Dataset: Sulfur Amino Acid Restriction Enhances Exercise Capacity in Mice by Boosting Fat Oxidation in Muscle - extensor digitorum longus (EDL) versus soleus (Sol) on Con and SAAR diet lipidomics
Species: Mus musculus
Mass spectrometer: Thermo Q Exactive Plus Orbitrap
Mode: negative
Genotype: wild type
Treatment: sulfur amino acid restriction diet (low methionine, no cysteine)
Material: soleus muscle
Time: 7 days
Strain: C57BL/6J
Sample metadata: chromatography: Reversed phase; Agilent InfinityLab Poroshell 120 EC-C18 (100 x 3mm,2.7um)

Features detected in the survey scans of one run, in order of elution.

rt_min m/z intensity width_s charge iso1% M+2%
8.36 810.587 2.1e5 8 - - -
8.36 301.266 1.8e5 31 - - -
8.36 569.442 1.6e5 36 - - -
8.36 764.545 1.5e5 10 - - -
8.36 339.054 1.5e5 7 - - -
8.36 482.357 1.4e5 15 - - -
8.36 611.454 1.2e5 63 - - -
8.38 530.302 1.1e6 10 1 28 30
8.38 540.331 5.4e5 10 1 35 -
8.38 718.353 3.1e5 11 1 35 -
8.38 794.591 2.6e5 10 1 51 -
8.38 541.411 2.6e5 28 1 35 -
8.38 583.422 1.9e5 59 - - -
8.38 812.545 1.7e5 8 - - -
8.40 299.223 1.0e6 13 1 19 -
8.40 223.028 6.1e5 10 - - -
8.40 251.129 6.0e5 10 - - -
8.40 423.348 5.3e5 13 1 24 -
8.40 413.328 5.1e5 13 1 22 -
8.40 557.321 3.5e5 11 - - -
8.40 554.754 2.7e5 10 - - -
8.40 343.168 2.5e5 10 - - -
8.40 553.411 2.2e5 81 - - -
8.40 536.300 2.1e5 14 1 48 -
8.40 365.306 2.1e5 15 - - -
8.40 612.306 1.7e5 8 - - -
8.40 338.213 1.7e5 6 - - -
8.40 239.060 1.5e5 8 - - -
8.40 351.173 1.4e5 18 - - -
8.40 390.269 1.4e5 8 - - -
8.43 411.348 8.0e5 11 1 23 -
8.43 323.259 4.0e5 48 1 20 -
8.43 511.401 3.9e5 20 1 35 -
8.43 357.208 3.6e5 8 - - -
8.43 620.357 1.5e5 14 - - -
8.43 527.432 1.3e5 14 - - -
8.45 427.343 6.6e5 14 1 27 -
8.45 664.383 3.3e5 13 1 36 -
8.45 411.179 1.8e5 8 - - -
8.45 680.378 1.8e5 14 - - -
8.45 413.364 1.7e5 15 - - -
8.45 698.426 1.3e5 20 - - -
8.47 341.306 1.1e6 11 1 23 -
8.47 453.359 6.3e5 27 1 30 -
8.47 341.213 4.3e5 10 1 31 -
8.47 307.264 2.5e5 10 - - -
8.47 200.174 2.1e5 10 - - -
8.47 690.399 1.8e5 15 1 38 -
8.47 664.420 1.4e5 7 - - -
8.47 474.343 1.4e5 10 - - -
8.50 441.359 4.5e5 15 1 31 -
8.50 345.243 3.8e5 32 1 20 -
8.50 421.333 3.1e5 15 - - -
8.50 407.208 1.4e5 8 - - -
8.52 428.337 3.8e5 10 1 27 -
8.52 375.267 2.4e5 11 - - -
8.52 682.395 2.0e5 10 - - -
8.52 269.155 2.0e5 7 - - -
8.52 534.282 1.6e5 7 - - -
8.52 357.301 1.4e5 8 - - -
8.52 666.399 1.4e5 10 - - -
8.54 687.412 6.1e5 11 1 33 -
8.54 421.294 5.2e5 11 1 25 -
8.54 506.326 2.9e5 11 1 39 -
8.54 723.389 2.8e5 11 1 42 33
8.54 750.408 2.2e5 8 1 48 -
8.54 598.373 1.9e5 10 1 50 -
8.54 793.439 1.9e5 10 1 59 -
8.54 339.089 1.6e5 10 - - -
8.54 704.415 1.5e5 21 - - -
8.57 662.366 3.2e5 11 1 38 -
8.57 556.319 1.6e5 11 - - -
8.59 460.284 2.4e5 8 1 36 -
8.59 562.316 1.6e5 13 - - -
8.59 578.311 1.5e5 10 - - -
8.61 351.291 3.7e5 15 1 24 -
8.61 391.284 2.6e5 15 - - -
8.61 425.364 1.5e5 20 - - -
8.61 669.401 1.4e5 11 - - -
8.61 608.357 1.4e5 10 - - -
8.61 436.206 1.4e5 95 - - -
8.61 403.249 1.3e5 66 - - -
8.64 493.390 2.4e5 38 1 30 -
8.64 235.170 2.2e5 31 - - -
8.64 297.079 2.1e5 52 - - -
8.64 445.309 1.4e5 11 - - -
8.64 537.416 1.4e5 88 - - -
8.66 355.322 6.3e5 11 1 23 -
8.66 341.270 5.9e5 14 1 18 -
8.66 303.233 1.8e5 11 - - -
8.66 264.161 1.7e5 21 - - -
8.66 961.549 1.5e5 48 - - -
8.66 472.328 1.3e5 13 - - -
8.68 205.160 4.9e5 10 1 15 -
8.68 353.189 3.1e5 20 - - -
8.68 707.394 1.6e5 10 - - -
8.71 478.294 8.0e5 11 1 30 -
8.71 223.170 7.8e5 10 1 15 -
8.71 671.417 3.0e5 11 1 35 -
8.71 506.289 1.5e5 8 - - -
8.71 734.414 1.5e5 8 - - -
8.71 381.196 1.3e5 6 - - -
8.73 538.352 6.7e5 10 1 33 -
8.73 540.368 5.3e5 10 1 38 -
8.73 333.244 4.5e5 13 1 23 -
8.73 343.228 4.2e5 18 - - -
8.73 678.981 1.8e5 77 1 44 -
8.73 944.551 1.4e5 69 - - -
8.75 497.385 8.3e5 14 1 35 -
8.75 568.363 8.0e5 10 1 33 -
8.75 365.233 6.5e5 8 1 25 -
8.75 355.228 4.2e5 11 1 26 -
8.75 585.218 2.6e5 10 1 36 -
8.75 295.190 1.4e5 14 - - -
8.78 380.223 5.9e5 10 1 29 42
8.78 353.174 4.8e5 10 - - -
8.78 333.221 2.3e5 14 - - -
8.78 297.407 1.8e5 23 - - -
8.78 435.311 1.4e5 24 - - -
8.78 473.341 1.3e5 13 - - -
8.80 467.374 1.0e6 14 1 30 -
8.80 486.380 9.8e5 10 1 29 -
8.80 247.170 4.3e5 11 - - -
8.80 220.147 4.3e5 14 - - -
8.80 351.216 3.9e5 8 - - -
8.80 301.217 3.3e5 11 - - -
8.80 960.546 2.9e5 48 - - -
8.80 200.174 2.7e5 10 - - -
8.80 231.176 2.5e5 10 - - -
8.80 281.174 2.5e5 10 - - -
8.80 413.210 2.4e5 10 - - -
8.80 401.231 2.3e5 13 - - -
8.80 530.370 1.9e5 15 - - -
8.80 225.223 1.6e5 10 - - -
8.80 568.384 1.5e5 8 - - -
8.80 426.358 1.5e5 7 - - -
8.80 275.165 1.5e5 10 - - -
8.80 380.251 1.3e5 44 - - -
8.83 423.348 4.5e5 18 1 27 -
8.83 427.307 3.2e5 11 1 26 -
8.83 918.498 2.8e5 49 1 58 -
8.83 950.489 2.8e5 31 1 51 -
8.83 235.134 1.8e5 20 - - -
8.83 724.405 1.8e5 13 1 43 -
8.83 391.252 1.6e5 15 - - -
8.83 900.488 1.6e5 35 1 55 -
8.83 459.237 1.4e5 7 - - -
8.85 237.186 4.7e5 14 1 19 -
8.85 355.286 4.2e5 24 1 25 -
8.85 567.427 2.5e5 45 1 39 -
8.85 803.459 2.0e5 8 1 66 -
8.85 934.493 1.7e5 34 1 45 -
8.85 606.378 1.5e5 18 - - -
8.87 386.092 8.8e5 11 1 22 32
8.87 439.380 7.9e5 11 1 35 -
8.87 581.443 1.4e5 84 - - -
8.87 259.171 1.2e5 10 - - -
8.90 349.242 3.7e5 14 - - -
8.90 722.426 2.8e5 11 1 42 -
8.90 291.161 1.6e5 14 - - -
8.90 638.368 1.3e5 25 - - -
8.90 502.375 1.3e5 10 - - -
8.92 540.243 8.9e5 10 1 38 28
8.92 567.262 4.0e5 10 1 40 -
8.92 371.223 1.5e5 13 - - -
8.94 388.156 3.4e5 10 1 27 -
8.94 327.291 2.9e5 30 - - -
8.94 762.457 1.5e5 11 1 48 -
8.97 309.280 4.9e5 11 1 20 -
8.97 355.205 4.0e5 10 1 21 31
8.97 622.374 2.5e5 11 1 33 -
8.97 512.395 2.4e5 10 - - -
8.97 365.306 1.4e5 49 - - -
8.99 902.503 1.8e5 56 1 43 -
8.99 754.453 1.6e5 10 - - -
9.01 313.181 3.7e5 11 1 20 -
9.01 289.218 3.7e5 10 1 24 -
9.01 249.186 2.0e5 24 - - -
9.04 685.396 8.8e5 9 1 48 13
9.04 671.418 4.3e5 11 1 46 -
9.04 295.171 2.9e5 11 - - -
9.04 721.374 2.7e5 10 1 44 36
9.04 223.029 2.7e5 11 - - -
9.04 481.390 2.1e5 54 - - -
9.04 748.393 1.9e5 11 1 43 -
9.04 698.426 1.6e5 11 - - -
9.04 740.437 1.5e5 9 - - -
9.04 884.493 1.5e5 47 - - -
9.04 620.358 1.3e5 16 - - -
9.04 707.395 1.3e5 10 - - -
9.04 777.444 1.2e5 9 1 76 -
9.06 347.154 5.2e5 18 - - -
9.06 397.333 3.2e5 20 - - -
9.06 485.312 2.3e5 18 1 29 -
9.06 343.286 1.5e5 20 - - -
9.06 353.232 1.3e5 9 - - -
9.08 239.202 1.1e6 11 1 15 -
9.08 462.299 1.1e6 11 1 28 -
9.08 351.291 8.2e5 11 1 24 -
9.08 666.400 5.4e5 13 1 37 -
